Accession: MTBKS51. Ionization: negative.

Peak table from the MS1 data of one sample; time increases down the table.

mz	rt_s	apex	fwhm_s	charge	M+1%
1124.829	1034	4.3e1	7	-	-
994.774	1034	3.4e1	5	-	-
789.573	1034	3.0e1	5	-	-
1179.843	1034	2.8e1	6	-	-
1005.745	1034	2.7e1	3	-	-
1281.966	1034	2.7e1	5	-	-
574.455	1034	2.7e1	5	-	-
1088.837	1034	1.9e1	6	-	-
1006.841	1034	1.4e1	4	-	-
1225.894	1034	5.0e1	6	-	-
711.517	1034	4.9e1	9	-	-
909.731	1034	4.8e1	3	-	-
1077.814	1034	4.8e1	9	-	-
968.810	1034	3.6e1	4	-	-
913.710	1034	3.5e1	6	-	-
899.682	1034	3.2e1	3	-	-
1055.775	1034	2.7e1	9	-	-
1025.823	1034	2.2e1	6	-	-
1238.895	1034	1.7e1	3	-	-
806.630	1035	6.5e1	6	-	-
983.802	1035	4.9e1	6	-	-
871.680	1035	2.9e1	6	-	-
1354.030	1035	2.6e1	5	-	-
933.711	1035	2.2e1	3	-	-
1015.835	1035	1.7e1	4	-	-
1102.853	1035	4.1e1	3	-	-
725.534	1035	3.3e1	3	-	-
1125.827	1035	2.7e1	4	-	-
423.335	1035	2.6e1	6	-	-
1242.908	1035	2.4e1	6	-	-
987.835	1035	2.4e1	4	-	-
1235.898	1035	2.2e1	5	-	-
1093.846	1036	5.8e1	7	-	-
485.293	1036	5.1e1	3	-	-
1104.869	1036	4.3e1	4	-	-
1172.836	1036	3.1e1	11	-	-
1057.815	1036	2.8e1	4	-	-
1220.855	1036	2.8e1	4	-	-
1049.804	1036	5.5e1	5	-	-
685.521	1036	5.4e1	3	-	-
1155.853	1036	4.9e1	14	-	-
691.524	1036	3.4e1	4	-	-
1177.848	1036	3.2e1	6	-	-
1014.813	1036	2.8e1	8	-	-
911.722	1036	2.7e1	4	-	-
905.719	1036	2.2e1	6	-	-
926.683	1036	1.9e1	6	-	-
1012.813	1037	5.4e1	6	-	-
1296.959	1037	5.0e1	3	-	-
775.584	1037	4.4e1	3	-	-
1240.907	1037	4.3e1	12	-	-
1144.849	1037	3.3e1	3	-	-
1353.009	1037	3.3e1	4	-	-
977.757	1037	2.9e1	3	-	-
395.266	1037	2.7e1	5	-	-
1151.880	1037	4.5e1	6	-	-
1209.885	1037	4.3e1	7	-	-
1109.862	1037	3.5e1	4	-	-
984.805	1037	2.9e1	9	-	-
910.716	1037	2.6e1	3	-	-
136.896	1037	2.5e1	6	-	-
201.863	1037	2.0e1	9	-	-
628.477	1037	1.9e1	4	-	-
760.628	1037	1.7e1	2	-	-
1158.852	1038	4.0e1	4	-	-
909.753	1038	3.8e1	7	-	-
925.694	1038	2.7e1	4	-	-
900.680	1038	2.4e1	6	-	-
1008.819	1038	2.3e1	3	-	-
102.936	1038	2.0e1	4	-	-
1028.802	1038	1.8e1	7	-	-
641.467	1038	3.5e1	3	-	-
1007.781	1038	3.3e1	5	-	-
1058.808	1038	1.7e1	8	-	-
768.446	1038	1.7e1	3	-	-
685.514	1039	6.1e1	6	-	-
1239.910	1039	5.3e1	8	-	-
703.476	1039	4.9e1	3	-	-
1162.899	1039	4.2e1	5	-	-
1139.839	1039	3.3e1	9	-	-
1353.986	1039	3.2e1	5	-	-
1146.854	1039	2.8e1	5	-	-
1217.819	1039	1.9e1	5	-	-
887.681	1039	7.0e1	16	-	-
1131.851	1039	6.0e1	7	-	-
769.461	1040	7.1e1	7	-	-
917.684	1040	6.1e1	6	-	-
725.543	1040	4.8e1	12	-	-
899.688	1040	4.6e1	5	-	-
1145.870	1040	4.2e1	7	-	-
125.932	1040	2.3e1	14	-	-
1000.817	1040	4.4e1	5	-	-
1297.935	1040	4.2e1	5	-	-
1132.835	1040	4.2e1	3	-	-
1129.860	1040	4.1e1	3	-	-
885.695	1040	3.5e1	8	-	-
1255.916	1040	2.8e1	24	-	-
1001.796	1040	2.1e1	4	-	-
985.804	1041	6.2e1	7	-	-
806.618	1041	5.8e1	5	-	-
759.629	1041	4.0e1	7	-	-
1159.873	1041	3.6e1	5	-	-
818.549	1041	3.4e1	7	-	-
1021.758	1041	2.9e1	5	-	-
833.629	1041	2.8e1	3	-	-
1035.786	1041	5.8e1	6	-	-
888.710	1041	5.1e1	5	-	-
909.737	1041	3.8e1	7	-	-
818.575	1041	3.4e1	5	-	-
529.447	1041	3.0e1	3	-	-
1160.850	1041	2.3e1	4	-	-
1137.863	1042	6.1e1	9	1	61
831.617	1042	4.8e1	7	-	-
1062.806	1042	3.1e1	4	-	-
1099.835	1042	2.6e1	6	-	-
1340.002	1042	2.5e1	6	-	-
123.907	1042	2.2e1	10	-	-
1154.838	1042	2.1e1	4	-	-
1165.863	1042	3.5e1	3	-	-
1180.814	1042	2.4e1	4	-	-
1022.767	1042	2.2e1	3	-	-
773.587	1043	3.8e1	8	-	-
1209.889	1043	3.8e1	6	-	-
1182.841	1043	2.8e1	8	-	-
1108.875	1043	7.0e1	21	-	-
1162.877	1043	5.6e1	21	-	-
1197.924	1043	5.2e1	5	-	-
1240.886	1043	4.8e1	4	-	-
481.349	1043	3.8e1	9	-	-
1339.011	1043	3.6e1	5	-	-
1353.019	1043	3.4e1	4	-	-
930.708	1043	3.2e1	12	-	-
600.394	1043	2.5e1	4	-	-
895.728	1043	2.4e1	4	-	-
1058.779	1043	2.0e1	5	-	-
713.184	1043	1.8e1	5	3	137
263.175	1043	1.4e1	7	-	-
1118.862	1044	5.3e1	4	-	-
1101.850	1044	5.2e1	10	-	-
1219.827	1044	3.8e1	5	-	-
1066.804	1044	3.0e1	4	-	-
114.939	1044	2.7e1	15	-	-
1166.872	1044	2.6e1	5	-	-
954.784	1044	2.5e1	8	-	-
949.756	1044	2.0e1	4	-	-
829.614	1044	6.5e1	5	-	-
1195.888	1044	6.2e1	16	1	90
1143.851	1044	5.9e1	15	-	-
627.466	1044	4.4e1	7	-	-
199.856	1044	4.3e1	11	-	-
1177.877	1044	2.7e1	4	-	-
1103.869	1045	5.6e1	5	-	-
983.789	1045	4.5e1	8	-	-
982.801	1045	4.4e1	5	-	-
1051.773	1045	4.1e1	3	-	-
773.605	1045	3.9e1	8	1	64
1130.850	1045	3.7e1	4	-	-
925.247	1045	2.7e1	4	-	-
1167.851	1045	2.7e1	9	-	-
765.580	1045	2.2e1	4	-	-
1193.879	1045	1.9e1	5	-	-
1161.877	1045	6.6e1	33	-	-
829.630	1045	5.5e1	7	-	-
903.692	1045	5.1e1	3	-	-
881.716	1045	3.2e1	8	-	-
574.438	1045	3.2e1	7	-	-
453.343	1045	3.1e1	5	-	-
1268.923	1045	2.8e1	9	-	-
1298.950	1045	2.7e1	7	-	-
1190.858	1045	2.5e1	3	-	-
905.708	1045	2.3e1	3	-	-
1011.820	1046	5.9e1	7	-	-
643.446	1046	4.6e1	3	-	-
968.800	1046	3.9e1	6	-	-
963.783	1046	3.4e1	7	-	-
1241.886	1046	3.3e1	4	-	-
1139.826	1046	3.3e1	6	-	-
763.585	1046	6.8e1	11	-	-
986.820	1046	4.2e1	5	-	-
144.928	1046	3.7e1	8	-	-
759.618	1047	3.8e1	5	-	-
888.693	1047	3.7e1	4	-	-
1354.018	1047	2.8e1	11	-	-
775.580	1047	2.5e1	4	-	-
1059.817	1047	2.1e1	8	-	-
571.392	1047	2.0e1	4	-	-
1151.859	1047	4.7e1	9	-	-
1019.785	1047	3.1e1	5	-	-
925.234	1047	3.0e1	3	-	-
679.415	1047	2.1e1	4	-	-
1103.850	1048	6.7e1	7	-	-
1226.909	1048	5.0e1	34	-	-
1239.913	1048	4.7e1	4	-	-
1094.845	1048	3.6e1	4	-	-
1127.866	1048	3.6e1	3	-	-
718.960	1048	1.5e1	5	-	-
1137.874	1048	6.0e1	5	-	-
1295.934	1048	5.7e1	17	1	96
1198.910	1048	3.8e1	5	-	-
1254.908	1048	3.0e1	5	-	-
